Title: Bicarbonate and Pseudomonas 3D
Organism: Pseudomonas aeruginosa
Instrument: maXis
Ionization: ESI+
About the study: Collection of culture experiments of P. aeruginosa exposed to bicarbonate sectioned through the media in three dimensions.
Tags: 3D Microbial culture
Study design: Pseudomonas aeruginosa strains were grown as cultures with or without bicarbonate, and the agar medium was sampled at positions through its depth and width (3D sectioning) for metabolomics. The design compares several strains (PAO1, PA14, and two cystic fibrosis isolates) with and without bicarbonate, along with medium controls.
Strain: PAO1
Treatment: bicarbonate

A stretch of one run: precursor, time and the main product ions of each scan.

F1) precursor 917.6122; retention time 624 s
527.300;1.000
415.178;0.796
693.366;0.709
581.239;0.690
638.306;0.668
471.239;0.653
731.407;0.468
675.360;0.449
472.245;0.355
582.237;0.347
528.299;0.336
732.432;0.317
676.360;0.313
637.296;0.298
149.057;0.249
694.370;0.249
540.797;0.241
638.671;0.241
259.198;0.230
619.284;0.226
260.916;0.219
324.181;0.219
620.320;0.219
269.051;0.215
259.163;0.211
260.172;0.211
416.172;0.211
476.384;0.211

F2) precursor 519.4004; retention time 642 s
480.512;1.000
124.081;0.780
517.421;0.525
481.518;0.428
270.316;0.419
519.407;0.347
115.051;0.297
473.394;0.284
284.293;0.280
349.164;0.275
381.318;0.271
265.139;0.263
270.278;0.263
516.470;0.263
230.091;0.259
473.434;0.259
237.228;0.254
480.584;0.254
83.962;0.250
187.019;0.246
377.303;0.246
298.309;0.242
310.306;0.242
319.307;0.242
351.251;0.237
340.354;0.233
471.412;0.229
516.401;0.229

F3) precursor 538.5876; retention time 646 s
536.576;1.000
538.593;0.619
284.293;0.418
522.529;0.253
522.588;0.241
215.101;0.227
264.266;0.210
370.133;0.210
193.167;0.207
307.191;0.207
101.069;0.196
125.034;0.188
149.134;0.185
143.037;0.182
123.086;0.176
198.132;0.176
151.149;0.170
109.096;0.168
153.125;0.168
175.023;0.165
428.311;0.165
520.582;0.165
536.452;0.165
163.145;0.162
125.128;0.159
129.133;0.159
333.266;0.159
283.300;0.156

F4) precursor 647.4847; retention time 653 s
647.483;1.000
101.068;0.337
341.309;0.224
265.268;0.186
585.574;0.181
157.104;0.168
301.263;0.168
194.165;0.163
645.522;0.163
140.076;0.158
391.135;0.158
101.038;0.156
373.356;0.148
644.544;0.148
262.261;0.143
322.191;0.143
269.113;0.138
541.449;0.138
581.354;0.138
645.467;0.138
483.164;0.136
335.218;0.133
515.496;0.133
120.088;0.131
166.093;0.131
563.397;0.131
537.350;0.128
546.438;0.128

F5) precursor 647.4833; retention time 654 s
647.486;1.000
547.407;0.234
631.607;0.234
264.267;0.214
291.085;0.187
81.080;0.177
228.183;0.171
483.163;0.166
645.454;0.164
207.139;0.160
226.041;0.155
203.181;0.153
185.135;0.144
262.305;0.142
281.891;0.139
392.248;0.139
626.462;0.139
237.231;0.137
109.104;0.135
132.102;0.135
245.184;0.135
284.335;0.135
324.235;0.135
630.474;0.135
251.152;0.130
645.511;0.130
645.391;0.128
401.427;0.126

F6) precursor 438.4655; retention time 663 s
438.467;1.000
101.076;0.219
80.061;0.196
371.128;0.196
329.907;0.182
111.083;0.165
161.132;0.151
284.242;0.151
188.974;0.149
242.283;0.146
114.055;0.144
113.055;0.137
256.294;0.137
221.223;0.134
289.216;0.134
155.105;0.130
436.319;0.130
375.348;0.127
199.018;0.125
228.233;0.125
124.087;0.123
135.115;0.123
367.324;0.123
286.111;0.120
355.223;0.120
421.387;0.120
333.248;0.118
207.210;0.116

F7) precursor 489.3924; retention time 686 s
124.085;1.000
443.346;0.954
486.498;0.947
487.353;0.641
97.103;0.626
443.390;0.603
487.413;0.565
446.415;0.534
220.913;0.519
101.068;0.511
133.084;0.511
165.112;0.511
218.200;0.496
124.036;0.489
487.510;0.489
213.147;0.473
333.201;0.473
303.125;0.466
445.290;0.466
275.206;0.458
489.396;0.458
179.094;0.450
379.818;0.450
130.065;0.443
166.109;0.443
260.204;0.443
358.223;0.443
446.364;0.443

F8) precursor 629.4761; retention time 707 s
629.478;1.000
125.090;0.255
325.206;0.237
627.488;0.208
258.230;0.176
336.266;0.176
91.052;0.174
375.279;0.171
343.199;0.168
373.228;0.166
401.236;0.166
421.220;0.166
465.403;0.166
581.472;0.166
98.914;0.163
215.174;0.163
264.267;0.163
283.160;0.163
124.082;0.158
347.228;0.158
469.326;0.158
174.997;0.155
313.279;0.153
149.084;0.150
333.205;0.147
405.256;0.145
460.297;0.145
167.120;0.137

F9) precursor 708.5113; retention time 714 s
607.391;1.000
551.328;0.865
663.455;0.723
495.268;0.615
552.334;0.563
608.395;0.505
664.459;0.403
665.466;0.286
496.271;0.186
609.406;0.156
184.073;0.107
383.142;0.097
483.457;0.096
687.473;0.092
343.004;0.089
553.334;0.089
440.209;0.088
397.166;0.080
260.063;0.079
477.132;0.078
159.121;0.076
205.109;0.076
183.209;0.071
357.279;0.070
435.284;0.070
617.624;0.070
292.237;0.069
439.203;0.069

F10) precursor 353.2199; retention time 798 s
148.085;1.000
230.140;0.596
124.084;0.256
264.264;0.212
172.085;0.162
149.087;0.127
146.946;0.094
278.079;0.084
86.096;0.083
255.150;0.077
125.004;0.076
72.943;0.075
250.101;0.071
230.882;0.070
265.274;0.070
125.083;0.068
271.090;0.068
149.068;0.067
150.061;0.066
188.120;0.066
229.112;0.066
184.071;0.065
173.062;0.063
199.052;0.063
199.119;0.063
190.133;0.062
213.116;0.062
197.861;0.061

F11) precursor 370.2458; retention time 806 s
124.086;1.000
268.261;0.226
125.087;0.192
191.086;0.139
282.879;0.139
83.061;0.136
274.876;0.130
108.056;0.122
123.115;0.122
123.895;0.116
256.113;0.116
294.882;0.115
363.342;0.113
116.971;0.111
201.889;0.111
285.889;0.111
311.772;0.111
230.145;0.109
276.983;0.108
217.903;0.106
307.878;0.106
312.330;0.106
188.925;0.104
256.899;0.104
279.848;0.104
189.110;0.102
188.944;0.101
273.043;0.101
